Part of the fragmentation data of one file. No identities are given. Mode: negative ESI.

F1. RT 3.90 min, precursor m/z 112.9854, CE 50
ProductMz: 68.9956
I: 10000

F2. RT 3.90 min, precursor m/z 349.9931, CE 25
ProductMz: 146.9827 161.9049 269.9624 282.0051 283.0083 287.9728
I: 148 269 393 10000 873 132

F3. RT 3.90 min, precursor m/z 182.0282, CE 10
ProductMz: 112.9856 138.9067 182.0279
I: 142 68 10000

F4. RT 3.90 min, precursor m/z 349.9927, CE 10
ProductMz: 146.9823 262.8580 281.8547 282.0046 283.0084 302.9341 320.9443 349.9919
I: 253 189 142 10000 663 145 175 2291

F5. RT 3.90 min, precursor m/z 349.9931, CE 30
ProductMz: 72.0089 89.0243 112.0014 146.9828 161.9049 174.8785 187.0068 248.9244 269.9624 282.0051 283.0083 303.9877
I: 105 158 217 288 256 178 238 108 350 10000 713 100

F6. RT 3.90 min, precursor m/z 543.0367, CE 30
ProductMz: 96.9607 174.9565 199.0074 260.0237 261.0263 282.0055 283.0095 343.9756
I: 201 268 437 10000 681 4053 243 231

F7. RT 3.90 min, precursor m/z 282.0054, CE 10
ProductMz: 281.2483 282.0049 282.2512
I: 366 10000 87

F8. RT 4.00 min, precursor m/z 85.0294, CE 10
ProductMz: 57.0343 85.0292
I: 57 10000

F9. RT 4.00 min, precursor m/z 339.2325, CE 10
ProductMz: 57.9752 174.9550 190.9273 202.9639 209.9257 270.7967 271.9977 282.0043 292.9046 293.0337 294.8657 303.9200 310.9153 339.2317
I: 52 81 96 60 70 152 58 284 101 105 156 253 154 10000

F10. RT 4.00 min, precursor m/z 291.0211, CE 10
ProductMz: 202.9855 211.0637 291.0210
I: 54 119 10000

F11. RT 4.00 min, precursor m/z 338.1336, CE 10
ProductMz: 291.8836 320.1222 338.1329
I: 153 197 10000

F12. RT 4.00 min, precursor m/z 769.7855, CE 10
ProductMz: 760.7777 761.2786 769.7839
I: 60 55 10000

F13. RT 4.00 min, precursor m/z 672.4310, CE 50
ProductMz: 81.0353 83.0511 85.0413 86.0254 96.9607 126.0566 143.1197 151.0881 168.1148 169.0990 170.0828 186.1255 187.1095 188.1130 213.0890 252.1723 253.1556 297.1465 313.2254 484.3150 501.3416
I: 1156 8252 308 399 724 541 2009 795 716 1995 819 149 10000 653 1076 107 262 1801 714 349 1449

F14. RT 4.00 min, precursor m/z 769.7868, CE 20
ProductMz: 96.9607 703.2646 703.7686 712.2713 712.7720 730.2591 738.7669 739.2673 747.7736 748.2738 751.7745 752.2751 752.7716 760.7799 761.2807 761.7822 769.7852
I: 202 142 208 266 53 52 384 318 286 153 759 864 309 4458 3464 1112 10000

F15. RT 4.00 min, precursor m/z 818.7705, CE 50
ProductMz: 79.9585 96.9612 98.9566 113.0365 127.0520 128.0360 167.0467 176.0471 180.0786 181.0625 184.0738 193.0738 198.0896 241.0947 255.1105 312.1317 493.1797 512.2103
I: 658 10000 153 119 212 134 120 134 215 168 364 185 601 240 277 150 207 119

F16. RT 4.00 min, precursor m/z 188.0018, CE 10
ProductMz: 79.9569 100.9331 108.0449 119.0590 143.9509 144.9223 144.9586 170.9969 171.9457 188.0015
I: 583 78 274 73 85 109 286 72 53 10000

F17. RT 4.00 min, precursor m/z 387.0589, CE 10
ProductMz: 247.0138 318.8709 319.0710 320.0740 387.0584
I: 1871 264 10000 961 2932

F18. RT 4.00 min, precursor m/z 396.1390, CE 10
ProductMz: 96.9594 249.0569 265.0439 378.1279 396.1382
I: 322 316 739 746 10000

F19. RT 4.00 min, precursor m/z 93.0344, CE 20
ProductMz: 65.0393 93.0343
I: 94 10000

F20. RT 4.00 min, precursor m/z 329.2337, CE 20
ProductMz: 145.9303 146.9228 173.1037 188.9624 257.1979 261.1242 329.2329
I: 520 236 284 450 186 97 10000

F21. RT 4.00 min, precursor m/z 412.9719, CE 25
ProductMz: 85.0288 111.0080 129.0186 151.0005 173.0084 190.9930 216.9728 217.0153 237.0117 256.9466 258.0117 277.1440 281.0018 299.0120 300.0154 306.9807 311.9579 324.9913 325.9948 342.9879 350.9708 386.9922
I: 144 1021 356 325 472 291 406 144 111 149 165 118 401 10000 814 466 137 9194 920 192 454 103

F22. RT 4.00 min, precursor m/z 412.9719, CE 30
ProductMz: 85.0289 111.0081 129.0187 151.0007 173.0086 190.9932 193.0477 216.9728 237.0123 239.0136 256.9470 258.0118 273.0330 278.9844 281.0018 299.0122 300.0155 306.9808 324.9914 325.9949 342.9877 350.9706
I: 323 1217 501 659 366 323 126 389 155 109 127 816 140 123 324 10000 936 443 3408 297 119 153

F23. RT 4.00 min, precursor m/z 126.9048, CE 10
ProductMz: 125.8729 126.0192 126.8810 126.9047 127.0146 127.0397 127.0507 127.1124
I: 390 51 135 10000 97 121 51 81

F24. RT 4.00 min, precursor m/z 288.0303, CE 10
ProductMz: 171.9824 173.8708 189.8657 218.9816 244.0399 245.0429 271.0494 288.0296
I: 61 66 68 221 2260 170 114 10000

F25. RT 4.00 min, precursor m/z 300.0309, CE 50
ProductMz: 83.9309 99.9258 100.9260 101.9413 117.0557 124.9698 136.9322 137.9775 139.9934 141.9362 152.9175 155.9883 156.9882 168.9595 183.9832 201.9937 202.9944
I: 1371 10000 721 143 289 116 143 100 546 205 457 1765 117 125 798 1516 131

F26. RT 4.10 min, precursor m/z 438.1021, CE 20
ProductMz: 88.9883 113.0247 145.9309 175.0248 233.9468 326.0880 327.0912 348.0698 349.0732
I: 213 438 128 201 193 898 131 10000 1216

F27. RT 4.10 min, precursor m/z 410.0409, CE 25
ProductMz: 140.9870 142.9661 168.9820 196.9768 206.0135 206.9515 232.0291 248.0241 250.0399 257.9472 260.0238 262.0395 302.0345 364.0348 365.0381 410.0418
I: 227 110 382 455 291 131 206 441 112 124 206 139 426 10000 1259 123

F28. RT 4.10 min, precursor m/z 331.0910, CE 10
ProductMz: 149.0477 216.9800 218.9813 263.0077 284.9674 296.0995 331.0905
I: 94 201 52 414 89 117 10000

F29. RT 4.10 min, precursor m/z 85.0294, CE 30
ProductMz: 55.0185 85.0292
I: 755 10000

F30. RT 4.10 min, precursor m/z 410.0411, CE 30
ProductMz: 89.0241 99.9255 113.0244 117.0553 140.9870 142.9662 145.9304 150.0559 168.9819 170.9610 178.9203 196.9768 206.0134 206.8973 206.9516 208.8394 212.9716 216.0086 232.0290 248.0241 249.0270 250.0397 257.9472 260.0239 262.0035 262.0397 266.0344 274.0393 276.0191 282.0050 302.0345 303.0379 304.0136 349.0730 364.0348 365.0381
I: 130 119 188 120 1002 296 124 239 1414 179 166 522 1332 116 267 197 154 126 866 1578 138 332 250 767 361 564 192 128 269 151 1415 174 192 116 10000 1224

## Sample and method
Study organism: Homo sapiens
Project: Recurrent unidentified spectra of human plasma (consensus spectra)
